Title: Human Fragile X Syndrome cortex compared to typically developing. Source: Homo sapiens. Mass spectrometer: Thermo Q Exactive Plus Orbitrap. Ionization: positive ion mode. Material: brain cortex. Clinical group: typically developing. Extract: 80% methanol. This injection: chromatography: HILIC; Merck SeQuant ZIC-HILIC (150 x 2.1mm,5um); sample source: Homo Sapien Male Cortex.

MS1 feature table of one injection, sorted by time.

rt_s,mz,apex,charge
116,257.222,1.5e5,-
116,350.217,1.4e5,-
116,211.096,1.2e5,-
116,85.029,1.1e5,-
116,127.112,9.6e4,-
118,371.227,6.1e5,-
118,578.365,5.8e5,1
118,267.180,4.4e5,-
118,343.295,3.5e5,-
118,198.185,3.4e5,-
118,180.175,2.8e5,-
118,267.159,2.8e5,-
118,208.170,2.1e5,-
118,202.090,2.1e5,-
118,151.075,2.0e5,-
118,376.189,1.9e5,-
118,560.115,1.8e5,-
118,163.148,1.7e5,-
118,113.096,1.7e5,-
118,376.222,1.5e5,-
118,227.164,1.1e5,-
118,73.065,1.0e5,-
118,137.133,1.0e5,-
118,353.232,9.6e4,-
119,190.090,6.1e5,-
119,223.154,4.7e5,-
119,305.152,4.5e5,-
119,167.107,4.1e5,-
119,559.345,3.4e5,1
119,209.117,3.0e5,-
119,304.248,2.6e5,-
119,216.105,2.3e5,-
119,193.143,2.2e5,-
119,274.274,1.9e5,-
119,622.364,1.8e5,-
119,374.228,1.4e5,-
119,576.339,1.3e5,-
119,297.191,1.3e5,-
119,137.060,1.1e5,-
119,163.075,1.1e5,-
121,578.338,7.5e5,-
121,558.561,5.2e5,-
121,342.238,4.1e5,-
121,530.529,4.0e5,-
121,253.164,3.6e5,-
121,234.116,2.1e5,-
121,83.050,2.1e5,-
121,122.097,2.0e5,-
121,651.353,1.8e5,-
121,247.144,1.7e5,-
121,306.264,1.6e5,-
121,483.234,1.5e5,-
121,249.148,1.4e5,-
121,312.126,1.4e5,-
122,576.571,7.0e5,1
122,281.095,6.1e5,-
122,121.029,6.0e5,-
122,212.164,5.4e5,-
122,594.582,5.3e5,1
122,271.165,3.6e5,-
122,470.297,3.4e5,-
122,151.039,2.7e5,-
122,251.164,2.5e5,-
122,247.111,2.4e5,-
122,191.107,2.2e5,-
122,256.081,2.2e5,-
122,566.551,2.2e5,-
122,229.191,2.1e5,-
122,197.045,2.0e5,-
122,256.100,1.8e5,-
122,304.165,1.8e5,-
122,287.141,1.6e5,-
122,330.137,1.6e5,-
122,583.345,1.4e5,-
122,196.060,1.4e5,-
122,179.034,1.2e5,-
122,276.126,1.2e5,-
124,256.175,7.9e5,-
124,192.102,6.9e5,-
124,198.149,6.5e5,-
124,341.243,6.4e5,-
124,208.046,6.3e5,-
124,133.086,6.0e5,-
124,328.223,5.8e5,-
124,245.139,5.0e5,-
124,948.330,4.4e5,1
124,288.192,4.2e5,-
124,429.233,4.2e5,-
124,310.201,4.2e5,-
124,89.060,4.1e5,-
124,153.078,4.1e5,-
124,166.086,4.0e5,-
124,318.181,3.9e5,-
124,209.138,3.8e5,-
124,275.159,3.7e5,-
124,399.260,3.3e5,-
124,429.271,3.2e5,-
124,192.159,3.1e5,-
124,132.011,3.1e5,-
124,177.112,3.0e5,-
